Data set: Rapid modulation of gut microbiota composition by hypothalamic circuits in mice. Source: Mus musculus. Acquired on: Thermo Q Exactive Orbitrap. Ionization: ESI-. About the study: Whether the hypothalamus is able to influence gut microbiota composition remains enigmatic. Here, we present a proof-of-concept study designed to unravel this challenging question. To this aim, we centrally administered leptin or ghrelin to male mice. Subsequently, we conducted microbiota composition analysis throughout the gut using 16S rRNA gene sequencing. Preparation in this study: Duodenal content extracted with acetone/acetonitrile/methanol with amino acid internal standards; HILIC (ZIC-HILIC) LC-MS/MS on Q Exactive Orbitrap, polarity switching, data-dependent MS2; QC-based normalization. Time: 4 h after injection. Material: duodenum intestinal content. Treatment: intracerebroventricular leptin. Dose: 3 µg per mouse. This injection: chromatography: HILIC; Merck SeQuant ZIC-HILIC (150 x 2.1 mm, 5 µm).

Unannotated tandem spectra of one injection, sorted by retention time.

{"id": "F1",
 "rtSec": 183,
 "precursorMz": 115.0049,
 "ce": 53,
 "mz": [71.014, 91.993, 100.644],
 "intensity": [42.8, 100.0, 40.2]}

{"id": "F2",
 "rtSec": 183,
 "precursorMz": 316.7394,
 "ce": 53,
 "mz": [79.958, 91.990, 126.906, 126.991, 182.803, 191.061, 316.740],
 "intensity": [7.1, 16.0, 100.0, 6.8, 7.1, 6.8, 27.5]}

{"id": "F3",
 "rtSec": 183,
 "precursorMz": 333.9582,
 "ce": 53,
 "mz": [54.010, 77.001, 91.990, 102.055, 126.907, 140.003, 142.168, 222.783, 242.829],
 "intensity": [5.0, 5.0, 6.8, 5.3, 100.0, 6.8, 5.1, 5.5, 5.4]}

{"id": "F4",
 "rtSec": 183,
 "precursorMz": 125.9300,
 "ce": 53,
 "mz": [53.868, 73.727, 73.956, 89.391, 112.827, 125.931],
 "intensity": [47.5, 61.0, 64.4, 59.5, 69.6, 100.0]}

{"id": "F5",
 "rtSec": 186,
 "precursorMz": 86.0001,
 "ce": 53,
 "mz": [57.970, 62.121, 73.494, 83.037, 86.000],
 "intensity": [7.1, 5.9, 7.5, 8.2, 100.0]}

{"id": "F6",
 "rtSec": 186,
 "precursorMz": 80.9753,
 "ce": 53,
 "mz": [65.316],
 "intensity": [100.0]}

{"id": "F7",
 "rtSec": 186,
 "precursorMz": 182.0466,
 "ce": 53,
 "mz": [61.917, 91.992, 108.047, 124.972, 138.058],
 "intensity": [26.0, 55.5, 100.0, 32.6, 49.2]}

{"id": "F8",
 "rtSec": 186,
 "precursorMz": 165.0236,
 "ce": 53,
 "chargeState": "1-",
 "mz": [57.486, 65.568, 68.996, 88.485, 91.428, 142.066, 142.077, 153.431, 153.444],
 "intensity": [30.8, 29.2, 100.0, 31.8, 32.7, 36.6, 31.8, 40.0, 36.5]}

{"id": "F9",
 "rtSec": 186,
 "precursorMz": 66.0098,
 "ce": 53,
 "mz": [51.835, 52.326, 59.735, 66.010],
 "intensity": [1.7, 1.8, 1.8, 100.0]}

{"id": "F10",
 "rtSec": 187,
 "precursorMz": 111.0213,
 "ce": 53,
 "mz": [79.958, 80.966, 95.953],
 "intensity": [100.0, 6.5, 19.1]}

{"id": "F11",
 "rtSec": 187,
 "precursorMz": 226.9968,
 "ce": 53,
 "mz": [87.931, 91.869, 91.993, 99.927, 126.907, 127.040, 152.994, 176.111],
 "intensity": [31.2, 28.0, 54.9, 82.6, 100.0, 27.9, 32.6, 35.3]}

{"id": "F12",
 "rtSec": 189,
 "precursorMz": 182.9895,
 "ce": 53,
 "mz": [68.996, 112.987],
 "intensity": [100.0, 25.2]}

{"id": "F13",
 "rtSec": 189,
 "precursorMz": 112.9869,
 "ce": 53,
 "mz": [68.996, 81.954, 112.987],
 "intensity": [100.0, 2.8, 4.1]}

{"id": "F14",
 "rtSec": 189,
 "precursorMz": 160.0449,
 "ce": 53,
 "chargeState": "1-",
 "mz": [60.257, 61.132, 63.045, 71.519, 91.990, 148.630, 150.623],
 "intensity": [23.9, 25.6, 23.5, 22.1, 100.0, 25.4, 26.8]}

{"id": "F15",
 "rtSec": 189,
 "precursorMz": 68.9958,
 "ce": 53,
 "mz": [53.370, 61.967],
 "intensity": [90.8, 100.0]}

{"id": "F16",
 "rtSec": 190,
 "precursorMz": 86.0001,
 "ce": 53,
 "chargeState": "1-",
 "mz": [65.393, 76.392],
 "intensity": [95.0, 100.0]}

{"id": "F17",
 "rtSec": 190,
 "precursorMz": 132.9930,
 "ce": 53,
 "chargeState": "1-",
 "mz": [53.726, 54.304, 55.466, 57.494, 58.133, 66.731, 68.996, 112.987, 128.765],
 "intensity": [7.2, 8.2, 7.9, 7.2, 7.7, 7.6, 100.0, 19.2, 10.2]}

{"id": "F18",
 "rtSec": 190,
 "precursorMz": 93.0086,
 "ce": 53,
 "mz": [52.477, 62.589, 64.007, 65.015, 74.672, 79.160, 93.010],
 "intensity": [19.4, 23.1, 32.9, 93.8, 22.9, 22.0, 100.0]}

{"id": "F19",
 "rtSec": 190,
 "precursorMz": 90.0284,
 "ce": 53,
 "mz": [53.134, 62.120, 65.671, 74.733, 76.238, 80.959, 82.443, 82.854, 86.188, 90.028],
 "intensity": [15.2, 16.8, 16.5, 16.8, 18.5, 18.2, 15.9, 16.9, 19.2, 100.0]}

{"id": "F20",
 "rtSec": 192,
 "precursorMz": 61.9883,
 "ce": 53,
 "mz": [61.988],
 "intensity": [100.0]}

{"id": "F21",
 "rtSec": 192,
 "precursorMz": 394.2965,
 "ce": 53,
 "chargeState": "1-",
 "mz": [80.993, 91.990, 306.276, 322.153, 340.356],
 "intensity": [56.7, 100.0, 67.8, 62.0, 60.0]}

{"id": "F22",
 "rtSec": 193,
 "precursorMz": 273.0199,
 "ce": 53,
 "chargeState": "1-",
 "mz": [68.996, 72.055, 89.025, 91.993, 132.991, 145.176, 148.920, 253.178],
 "intensity": [100.0, 14.4, 35.7, 62.5, 19.2, 16.2, 20.2, 16.7]}

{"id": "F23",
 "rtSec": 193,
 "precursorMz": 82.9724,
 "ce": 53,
 "mz": [51.924, 69.026, 72.971],
 "intensity": [83.4, 92.7, 100.0]}

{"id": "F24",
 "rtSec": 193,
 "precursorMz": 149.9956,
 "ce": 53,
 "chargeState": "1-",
 "mz": [58.722, 63.714, 68.394, 88.981, 124.002],
 "intensity": [64.2, 79.2, 100.0, 80.4, 95.0]}

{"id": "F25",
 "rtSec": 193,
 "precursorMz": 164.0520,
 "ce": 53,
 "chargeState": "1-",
 "mz": [61.511, 91.991, 117.794, 145.009, 151.060],
 "intensity": [51.6, 100.0, 63.0, 63.0, 69.2]}

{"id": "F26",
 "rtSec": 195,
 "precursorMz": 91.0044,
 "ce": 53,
 "mz": [58.277, 67.186, 68.710, 69.426, 71.938],
 "intensity": [81.1, 85.9, 100.0, 83.1, 96.7]}

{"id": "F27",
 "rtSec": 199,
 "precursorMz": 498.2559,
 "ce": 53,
 "mz": [79.958, 80.966, 106.982, 124.009],
 "intensity": [100.0, 15.2, 12.4, 7.5]}

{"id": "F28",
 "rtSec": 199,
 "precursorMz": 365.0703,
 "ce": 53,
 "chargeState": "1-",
 "mz": [61.003, 79.958, 91.993, 96.961, 106.044, 119.052, 121.031, 145.877, 147.046, 149.062, 159.046, 160.054, 161.841, 192.043, 241.087, 241.124, 267.103, 285.113, 365.071],
 "intensity": [3.5, 53.3, 13.4, 9.1, 17.3, 4.7, 38.5, 3.0, 10.4, 16.1, 7.0, 14.3, 3.3, 3.9, 4.1, 100.0, 28.2, 17.8, 41.7]}

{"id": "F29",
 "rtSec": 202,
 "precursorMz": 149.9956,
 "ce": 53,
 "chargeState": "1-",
 "mz": [52.280, 78.391, 85.091, 106.006, 112.419, 140.504, 149.996],
 "intensity": [19.8, 23.7, 24.1, 36.7, 22.2, 27.8, 100.0]}

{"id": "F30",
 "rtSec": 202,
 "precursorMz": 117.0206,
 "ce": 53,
 "mz": [73.030, 91.992, 99.010, 99.927, 117.021],
 "intensity": [100.0, 2.6, 9.3, 3.5, 25.2]}

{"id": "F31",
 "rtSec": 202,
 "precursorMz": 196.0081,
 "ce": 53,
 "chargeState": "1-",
 "mz": [79.958, 116.052, 196.008],
 "intensity": [45.0, 100.0, 22.4]}

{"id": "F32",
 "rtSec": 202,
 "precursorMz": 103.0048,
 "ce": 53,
 "mz": [59.014, 61.988, 91.993, 98.970, 103.005],
 "intensity": [100.0, 29.8, 10.3, 3.8, 6.1]}

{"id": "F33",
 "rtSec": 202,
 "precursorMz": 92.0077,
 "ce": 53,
 "mz": [56.934, 66.709, 67.136, 73.030, 83.705],
 "intensity": [87.3, 94.0, 89.5, 95.4, 100.0]}

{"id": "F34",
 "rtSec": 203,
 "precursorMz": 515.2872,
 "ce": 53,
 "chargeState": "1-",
 "mz": [79.093, 79.958, 80.957, 80.966, 81.954, 82.962, 91.988, 91.994, 96.961, 106.982, 108.978, 124.009, 407.284, 515.284],
 "intensity": [2.2, 100.0, 5.4, 14.9, 27.7, 3.2, 4.4, 6.2, 11.4, 7.0, 2.2, 4.8, 5.9, 93.6]}

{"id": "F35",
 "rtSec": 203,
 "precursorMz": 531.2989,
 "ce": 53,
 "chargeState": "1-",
 "mz": [59.036, 79.958, 91.990, 95.953, 96.961, 310.230, 531.300],
 "intensity": [4.8, 57.2, 14.4, 11.6, 94.4, 3.1, 100.0]}

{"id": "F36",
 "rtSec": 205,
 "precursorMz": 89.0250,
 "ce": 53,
 "mz": [71.014, 87.010, 89.025],
 "intensity": [3.1, 1.8, 100.0]}

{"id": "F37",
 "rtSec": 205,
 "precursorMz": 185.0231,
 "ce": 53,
 "mz": [68.996, 91.992, 113.023, 118.125],
 "intensity": [100.0, 20.3, 20.7, 23.1]}

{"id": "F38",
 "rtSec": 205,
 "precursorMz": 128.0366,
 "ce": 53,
 "mz": [59.408, 65.822, 77.248, 78.221, 90.264, 117.649, 122.746, 128.037],
 "intensity": [10.0, 11.2, 10.5, 9.9, 10.5, 11.8, 13.9, 100.0]}

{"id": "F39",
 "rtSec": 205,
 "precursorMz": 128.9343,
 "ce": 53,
 "mz": [73.956, 84.944, 85.030, 91.990],
 "intensity": [8.0, 100.0, 11.7, 14.8]}

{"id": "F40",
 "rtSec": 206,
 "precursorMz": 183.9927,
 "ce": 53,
 "mz": [68.996, 69.999, 91.993, 94.994, 112.988, 113.991],
 "intensity": [100.0, 48.3, 8.6, 5.9, 11.9, 18.2]}

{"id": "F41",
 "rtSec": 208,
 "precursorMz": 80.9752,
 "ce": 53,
 "mz": [51.815, 70.807],
 "intensity": [95.6, 100.0]}

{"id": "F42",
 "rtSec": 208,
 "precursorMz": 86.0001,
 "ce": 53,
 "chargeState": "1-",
 "mz": [51.698, 86.000],
 "intensity": [4.9, 100.0]}

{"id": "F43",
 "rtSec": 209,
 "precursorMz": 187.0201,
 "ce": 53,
 "mz": [50.837, 62.442, 70.407, 91.993, 93.653, 94.763, 95.470, 97.208, 103.712, 128.727, 148.341, 168.458, 177.107],
 "intensity": [16.8, 18.0, 15.1, 100.0, 17.2, 15.8, 16.6, 17.4, 20.3, 19.1, 14.8, 17.6, 16.5]}

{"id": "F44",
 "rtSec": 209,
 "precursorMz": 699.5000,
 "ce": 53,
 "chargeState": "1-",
 "mz": [61.083, 78.959, 79.958, 91.991, 144.120, 152.997, 246.044, 279.231, 283.264, 699.503],
 "intensity": [2.0, 100.0, 3.5, 4.6, 2.2, 5.5, 2.6, 3.5, 11.8, 12.9]}

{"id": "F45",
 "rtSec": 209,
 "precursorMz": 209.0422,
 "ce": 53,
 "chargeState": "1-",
 "mz": [61.988, 70.888, 72.016, 74.025, 91.989, 193.099],
 "intensity": [100.0, 4.3, 2.8, 5.6, 18.3, 3.9]}

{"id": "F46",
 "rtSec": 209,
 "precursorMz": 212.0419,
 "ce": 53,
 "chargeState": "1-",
 "mz": [53.461, 61.988, 69.488, 91.989, 95.290],
 "intensity": [3.0, 100.0, 3.5, 17.8, 3.8]}

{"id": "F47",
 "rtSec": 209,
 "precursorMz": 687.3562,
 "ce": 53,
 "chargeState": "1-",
 "mz": [76.038, 79.958, 80.966, 91.987, 91.993, 106.982, 233.252, 330.687, 408.985, 498.290],
 "intensity": [3.3, 100.0, 15.1, 9.0, 19.1, 12.0, 4.5, 5.5, 4.0, 80.5]}

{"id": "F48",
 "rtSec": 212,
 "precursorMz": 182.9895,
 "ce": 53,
 "mz": [68.996, 112.987],
 "intensity": [100.0, 24.0]}

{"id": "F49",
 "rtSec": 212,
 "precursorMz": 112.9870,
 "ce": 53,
 "mz": [68.996, 112.987],
 "intensity": [100.0, 4.2]}

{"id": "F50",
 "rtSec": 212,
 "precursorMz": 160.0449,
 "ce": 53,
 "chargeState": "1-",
 "mz": [73.012, 86.041, 91.990, 104.076],
 "intensity": [88.0, 87.7, 100.0, 91.8]}

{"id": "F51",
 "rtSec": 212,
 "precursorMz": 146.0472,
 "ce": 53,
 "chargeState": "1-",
 "mz": [74.025, 75.029, 81.968, 91.993, 139.139],
 "intensity": [48.2, 46.4, 37.9, 100.0, 38.5]}

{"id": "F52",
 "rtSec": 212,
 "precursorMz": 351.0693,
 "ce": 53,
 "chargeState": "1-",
 "mz": [53.028, 58.030, 108.096, 128.037, 137.138],
 "intensity": [53.8, 80.6, 74.9, 100.0, 68.8]}

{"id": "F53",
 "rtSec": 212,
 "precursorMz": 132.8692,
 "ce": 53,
 "mz": [56.904, 68.996, 91.990, 126.936, 132.869],
 "intensity": [9.7, 100.0, 15.0, 10.6, 73.1]}

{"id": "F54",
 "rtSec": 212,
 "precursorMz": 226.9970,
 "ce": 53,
 "mz": [91.990, 146.988, 199.897, 206.935, 212.836],
 "intensity": [100.0, 48.6, 49.4, 47.8, 49.0]}

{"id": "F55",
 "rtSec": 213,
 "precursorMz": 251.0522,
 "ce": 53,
 "mz": [61.988, 91.993, 102.057, 104.974, 108.053, 188.057],
 "intensity": [100.0, 42.3, 51.1, 21.9, 21.1, 30.7]}

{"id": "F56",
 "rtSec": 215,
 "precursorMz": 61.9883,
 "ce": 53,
 "mz": [61.988],
 "intensity": [100.0]}

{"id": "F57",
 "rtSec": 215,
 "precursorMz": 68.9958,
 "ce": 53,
 "mz": [60.984, 65.429, 65.750],
 "intensity": [100.0, 87.5, 79.9]}

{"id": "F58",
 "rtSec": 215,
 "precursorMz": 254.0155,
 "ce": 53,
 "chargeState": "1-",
 "mz": [51.100, 54.851, 61.643, 61.988, 66.177, 73.291, 73.327, 105.491, 106.503, 149.089, 164.474],
 "intensity": [2.7, 3.2, 3.2, 100.0, 3.4, 3.4, 3.8, 3.8, 3.5, 4.1, 4.0]}

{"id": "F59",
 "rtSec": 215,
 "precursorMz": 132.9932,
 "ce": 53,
 "mz": [68.996, 98.001, 100.130, 112.987, 115.005],
 "intensity": [100.0, 7.0, 8.4, 9.7, 8.2]}

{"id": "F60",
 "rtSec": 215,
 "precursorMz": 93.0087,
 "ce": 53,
 "mz": [56.486, 64.007, 65.015, 75.496, 93.010],
 "intensity": [18.2, 20.7, 45.8, 18.5, 100.0]}
